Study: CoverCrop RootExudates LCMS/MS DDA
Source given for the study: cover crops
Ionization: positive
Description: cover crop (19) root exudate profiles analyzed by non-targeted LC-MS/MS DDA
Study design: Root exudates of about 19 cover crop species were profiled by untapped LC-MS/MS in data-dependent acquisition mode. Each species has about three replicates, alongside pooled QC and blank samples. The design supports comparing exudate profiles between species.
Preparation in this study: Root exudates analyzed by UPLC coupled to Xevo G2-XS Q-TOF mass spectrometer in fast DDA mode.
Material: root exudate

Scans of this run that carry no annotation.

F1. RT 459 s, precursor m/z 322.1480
83.089 : 0.306
128.065 : 0.298
133.106 : 0.291
134.107 : 0.295
137.113 : 0.302
149.019 : 0.207
149.028 : 0.478
173.087 : 0.239
187.099 : 1.000
240.179 : 0.321

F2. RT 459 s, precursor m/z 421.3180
93.074 : 0.435
107.092 : 0.327
133.102 : 0.441
149.129 : 0.341
187.147 : 0.396
201.166 : 1.000
203.182 : 0.426
205.164 : 0.332
215.180 : 0.512
403.346 : 0.364

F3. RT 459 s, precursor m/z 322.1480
124.121 : 0.156
133.103 : 0.199
148.116 : 0.163
149.023 : 0.228
149.033 : 0.195
168.096 : 0.163
187.099 : 1.000
203.057 : 0.195
220.063 : 0.235
241.098 : 0.177

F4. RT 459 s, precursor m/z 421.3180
112.114 : 0.433
119.087 : 0.458
133.105 : 0.619
149.026 : 0.434
159.124 : 0.476
173.135 : 0.463
175.148 : 0.549
201.164 : 1.000
203.184 : 0.419
421.313 : 0.383

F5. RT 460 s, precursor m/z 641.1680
207.064 : 0.065
229.049 : 1.000
229.075 : 0.122
230.058 : 0.051
413.123 : 0.150
435.106 : 0.211

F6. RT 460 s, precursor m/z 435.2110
149.025 : 0.396
211.135 : 0.465
271.218 : 0.573
293.143 : 0.427
301.224 : 0.707
301.244 : 0.465
364.237 : 0.443
391.231 : 0.412
391.254 : 0.948
395.185 : 1.000

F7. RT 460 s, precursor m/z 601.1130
149.025 : 0.074
171.008 : 0.042
207.065 : 0.208
229.047 : 1.000
230.052 : 0.078
435.107 : 0.023

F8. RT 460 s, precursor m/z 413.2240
121.030 : 0.101
149.023 : 0.807
161.099 : 0.079
165.093 : 0.123
189.057 : 0.536
207.064 : 0.263
217.159 : 0.095
297.040 : 1.000
298.048 : 0.106
355.083 : 0.227

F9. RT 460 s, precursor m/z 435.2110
147.119 : 0.692
149.024 : 0.632
168.118 : 0.579
211.135 : 0.787
279.143 : 0.557
325.126 : 0.662
345.162 : 0.798
354.227 : 0.806
391.251 : 1.000
394.219 : 0.715

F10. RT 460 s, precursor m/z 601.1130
149.023 : 0.061
171.008 : 0.021
207.065 : 0.229
229.047 : 1.000
230.053 : 0.072
413.117 : 0.021

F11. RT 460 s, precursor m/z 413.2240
149.024 : 0.904
165.098 : 0.071
189.056 : 0.428
207.066 : 0.228
297.040 : 1.000
298.044 : 0.108
331.240 : 0.059
355.075 : 0.098
355.091 : 0.167
356.081 : 0.062

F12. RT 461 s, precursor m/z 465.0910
317.100 : 1.000
318.104 : 0.111

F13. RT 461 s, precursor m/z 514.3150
124.111 : 0.050
152.107 : 1.000
153.112 : 0.055
170.118 : 0.095
171.100 : 0.071
227.128 : 0.089
245.138 : 0.130
252.197 : 0.429
270.207 : 0.056
326.233 : 0.079

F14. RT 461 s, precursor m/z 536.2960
109.111 : 0.064
112.111 : 0.135
278.180 : 0.095
292.189 : 1.000
348.215 : 0.287
381.160 : 0.091
382.162 : 0.064
383.160 : 0.060
518.278 : 0.058
519.349 : 0.075

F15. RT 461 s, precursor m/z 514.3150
124.112 : 0.061
152.108 : 1.000
153.109 : 0.075
170.117 : 0.078
171.099 : 0.076
227.129 : 0.066
245.137 : 0.085
245.150 : 0.063
252.197 : 0.437
326.230 : 0.091

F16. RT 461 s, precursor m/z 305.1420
121.063 : 0.477
123.115 : 0.551
137.137 : 0.771
141.066 : 0.440
200.143 : 0.477
203.108 : 0.587
206.128 : 0.666
223.094 : 0.936
270.218 : 0.523
288.189 : 1.000

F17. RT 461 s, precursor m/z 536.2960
112.112 : 0.117
189.064 : 0.140
265.107 : 0.146
292.190 : 1.000
293.185 : 0.151
348.220 : 0.111
381.158 : 0.134
382.164 : 0.183
383.151 : 0.172
519.282 : 0.131

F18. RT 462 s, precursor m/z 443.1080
121.026 : 0.035
143.051 : 0.050
149.024 : 1.000
150.028 : 0.041
161.064 : 0.101
189.053 : 0.127
193.051 : 0.806
194.054 : 0.050
207.068 : 0.062
247.097 : 0.103

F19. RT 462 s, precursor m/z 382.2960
81.067 : 0.068
95.085 : 0.080
102.091 : 1.000
104.108 : 0.532
112.113 : 0.396
112.121 : 0.065
119.087 : 0.087
171.136 : 0.080
241.128 : 0.138
322.188 : 0.068

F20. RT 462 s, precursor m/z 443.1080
112.116 : 0.039
149.024 : 1.000
150.029 : 0.043
161.058 : 0.070
161.065 : 0.028
189.054 : 0.133
193.051 : 0.810
207.066 : 0.057
247.098 : 0.132
295.115 : 0.034

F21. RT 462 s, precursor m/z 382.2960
81.071 : 0.076
102.093 : 1.000
104.107 : 0.354
104.113 : 0.159
112.116 : 0.364
171.139 : 0.110
209.153 : 0.085
297.170 : 0.078
301.230 : 0.073
311.170 : 0.077

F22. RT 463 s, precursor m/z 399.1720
149.024 : 0.092
149.141 : 0.061
207.062 : 0.086
281.131 : 0.101
281.142 : 0.145
283.114 : 1.000
297.135 : 0.103
327.141 : 0.278
327.158 : 0.068
343.133 : 0.490

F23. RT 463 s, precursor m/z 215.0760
79.056 : 0.161
91.055 : 0.333
105.033 : 0.179
128.063 : 0.607
129.068 : 0.262
141.070 : 0.851
143.085 : 0.175
153.071 : 0.311
154.077 : 1.000
169.102 : 0.218

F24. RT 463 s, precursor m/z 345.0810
138.064 : 0.219
145.102 : 0.229
161.109 : 0.225
225.136 : 0.322
263.139 : 0.696
263.201 : 0.251
264.197 : 1.000
264.211 : 0.212
322.831 : 0.212
327.198 : 0.251

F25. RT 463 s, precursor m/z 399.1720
207.061 : 0.135
207.077 : 0.109
281.135 : 0.285
283.117 : 1.000
284.117 : 0.128
297.128 : 0.171
297.143 : 0.143
327.144 : 0.301
343.137 : 0.829
344.143 : 0.142

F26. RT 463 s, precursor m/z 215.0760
79.054 : 0.152
91.054 : 0.341
128.062 : 0.527
129.071 : 0.332
141.070 : 0.994
142.077 : 0.188
143.084 : 0.156
153.070 : 0.324
154.077 : 1.000
169.102 : 0.240

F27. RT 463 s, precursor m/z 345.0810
91.054 : 0.133
111.047 : 0.150
119.087 : 0.231
223.103 : 0.133
263.132 : 0.194
263.149 : 0.299
263.212 : 0.260
264.197 : 1.000
264.222 : 0.199
295.264 : 0.305

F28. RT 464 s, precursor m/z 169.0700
115.054 : 0.344
127.053 : 0.064
128.062 : 0.293
129.069 : 0.100
141.070 : 0.609
142.080 : 0.032
152.062 : 0.177
153.070 : 1.000
154.078 : 0.655
167.086 : 0.046

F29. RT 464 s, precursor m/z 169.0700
115.054 : 0.334
127.055 : 0.047
128.061 : 0.291
129.070 : 0.105
141.070 : 0.618
142.073 : 0.048
152.063 : 0.248
153.069 : 1.000
154.077 : 0.662
155.082 : 0.077

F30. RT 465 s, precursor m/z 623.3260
112.112 : 0.189
120.081 : 0.241
146.058 : 0.243
146.066 : 0.218
184.128 : 0.265
184.137 : 0.545
231.151 : 0.377
259.143 : 1.000
329.183 : 0.213
469.207 : 0.814
